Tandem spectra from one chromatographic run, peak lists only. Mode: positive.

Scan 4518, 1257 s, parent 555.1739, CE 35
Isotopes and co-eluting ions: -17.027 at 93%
356.202 26
370.958 33
372.025 100
425.387 11
436.845 19
467.501 14
474.703 23
508.715 32
513.703 21
521.077 22
533.169 15
534.546 52
536.878 51
538.305 27
539.979 24
541.140 12
542.846 80
548.395 37

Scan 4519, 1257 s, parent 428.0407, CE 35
185.157 6
278.243 5
279.131 5
294.218 5
297.938 6
314.983 8
354.974 6
367.023 5
369.223 5
381.718 12
391.342 6
396.005 6
396.950 9
410.104 15
411.919 100
413.030 57
416.096 5
418.710 8

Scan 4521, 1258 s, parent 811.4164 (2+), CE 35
666.067 14
680.058 48
681.006 11
722.366 7
723.096 7
736.577 100
737.510 22
788.083 19
789.061 6
793.198 6
794.131 6
801.842 7
1065.497 9
1066.518 5
1164.539 16
1165.564 9
1221.510 5
1222.627 5

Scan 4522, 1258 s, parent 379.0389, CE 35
309.976 35
310.974 100

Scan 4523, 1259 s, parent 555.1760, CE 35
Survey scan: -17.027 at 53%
371.337 84
371.982 100
388.938 26
431.172 40
452.378 41
457.992 30
482.391 37
494.970 53
499.756 43
509.070 27
513.742 27
519.162 46
525.159 27
536.208 39
538.256 29
539.953 44
540.864 51
542.725 38

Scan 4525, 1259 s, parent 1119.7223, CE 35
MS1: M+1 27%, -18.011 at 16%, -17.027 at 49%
707.128 100
889.827 43
1083.393 50

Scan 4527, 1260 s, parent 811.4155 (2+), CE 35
666.089 13
679.847 26
680.551 25
722.638 12
727.699 5
736.568 100
737.465 18
787.845 11
788.587 10
793.222 6
794.060 6
1065.505 7
1066.501 4
1164.501 14
1165.530 9
1221.533 8
1222.627 4

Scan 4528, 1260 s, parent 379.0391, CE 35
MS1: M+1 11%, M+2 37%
309.992 31
311.073 100

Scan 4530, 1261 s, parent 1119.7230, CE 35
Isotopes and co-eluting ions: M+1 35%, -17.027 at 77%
859.618 100
987.964 54

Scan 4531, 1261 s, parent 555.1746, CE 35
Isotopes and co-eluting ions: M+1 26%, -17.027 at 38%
371.076 77
372.034 100
457.293 27
466.955 30
467.802 26
481.751 23
508.782 25
510.395 23
516.104 32
519.748 57
533.552 34
534.419 39
536.071 30
537.083 79
538.192 49
539.962 22
543.167 41
548.410 64

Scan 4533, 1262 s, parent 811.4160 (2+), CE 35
666.089 13
679.848 30
680.464 32
722.600 12
728.087 5
736.570 100
737.532 18
788.053 20
789.128 6
793.450 9
801.745 6
1065.444 7
1066.512 4
1164.596 18
1165.527 12
1221.570 6
1222.615 6

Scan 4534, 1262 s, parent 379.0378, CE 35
309.972 34
310.986 100

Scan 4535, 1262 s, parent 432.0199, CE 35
343.029 5
399.047 46
400.129 24
413.118 36
414.162 27
414.972 100
415.984 40
422.790 9

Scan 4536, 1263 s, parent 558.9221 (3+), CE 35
456.747 5
462.414 82
465.779 13
471.721 100
497.564 6
503.342 17
509.383 6
537.729 5
544.003 16
546.982 27
583.314 4
707.005 6

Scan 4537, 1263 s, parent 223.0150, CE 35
152.132 4
207.029 100
209.041 8

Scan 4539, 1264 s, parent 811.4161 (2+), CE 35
666.122 13
680.089 50
681.157 9
722.569 14
727.652 5
728.584 5
736.596 100
737.507 21
788.132 19
789.126 5
793.124 8
801.753 7
1065.552 9
1066.551 5
1164.591 18
1165.607 9
1221.548 7
1222.520 5

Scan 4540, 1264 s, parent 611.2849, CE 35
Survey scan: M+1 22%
195.106 14
196.140 5
236.192 6
365.266 7
366.233 11
368.245 6
369.248 11
397.318 42
398.303 96
399.353 16
436.225 7
437.217 14
448.259 42
449.276 100
450.324 16
578.261 31
579.292 8
593.259 5

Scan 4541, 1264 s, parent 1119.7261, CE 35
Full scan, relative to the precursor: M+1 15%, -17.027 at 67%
575.706 34
813.846 33
970.697 21
983.275 100
1051.233 9
1106.834 85

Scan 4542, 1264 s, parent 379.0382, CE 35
309.985 32
310.975 100

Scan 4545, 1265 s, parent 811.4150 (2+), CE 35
665.852 9
666.568 7
680.063 48
681.037 10
722.427 10
723.199 8
736.620 100
737.566 16
787.781 9
788.463 9
793.171 8
794.123 5
994.418 4
1065.457 6
1066.521 5
1164.535 17
1165.518 9
1221.611 6

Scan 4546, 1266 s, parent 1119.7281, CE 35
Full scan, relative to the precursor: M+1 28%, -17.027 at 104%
676.227 45
1083.580 100
1104.049 85

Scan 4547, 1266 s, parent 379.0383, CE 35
310.140 51
311.003 100

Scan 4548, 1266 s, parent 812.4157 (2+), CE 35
666.665 8
680.352 23
681.083 28
722.734 5
723.590 10
737.225 100
738.071 27
789.066 24
793.908 4
802.706 7
1067.476 4
1165.539 9
1166.513 12
1167.601 4
1223.660 5

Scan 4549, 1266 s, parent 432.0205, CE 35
399.067 70
400.118 40
413.153 47
414.270 41
415.079 100
416.050 48

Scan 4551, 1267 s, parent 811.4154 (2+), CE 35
666.011 27
679.805 49
680.513 51
722.639 21
736.294 100
736.915 79
737.557 26
787.866 20
788.556 14
793.271 13
794.162 7
801.706 11
1065.482 14
1066.493 7
1164.537 31
1165.564 18
1221.566 11
1222.556 7

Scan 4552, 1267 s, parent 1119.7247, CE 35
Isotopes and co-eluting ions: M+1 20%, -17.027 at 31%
812.453 100
1062.871 41
1092.400 20
1104.473 17

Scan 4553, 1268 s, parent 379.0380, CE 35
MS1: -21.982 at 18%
310.031 38
310.979 100

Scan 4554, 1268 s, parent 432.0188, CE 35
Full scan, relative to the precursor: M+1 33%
399.007 47
400.100 26
413.060 45
414.216 34
415.049 100
415.974 58
423.099 6

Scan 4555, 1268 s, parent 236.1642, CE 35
86.100 60
87.104 31
151.042 9
166.116 100

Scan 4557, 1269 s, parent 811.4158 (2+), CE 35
666.135 17
679.820 26
680.429 28
681.034 8
722.598 14
736.579 100
737.529 21
788.136 22
789.124 5
793.242 8
801.745 5
1065.443 9
1066.472 5
1164.586 17
1165.514 11
1166.535 4
1221.581 7
1222.618 6

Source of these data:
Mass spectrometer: LTQ-FT (Thermo Fisher Scientific)
Run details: blank or medium control
Title: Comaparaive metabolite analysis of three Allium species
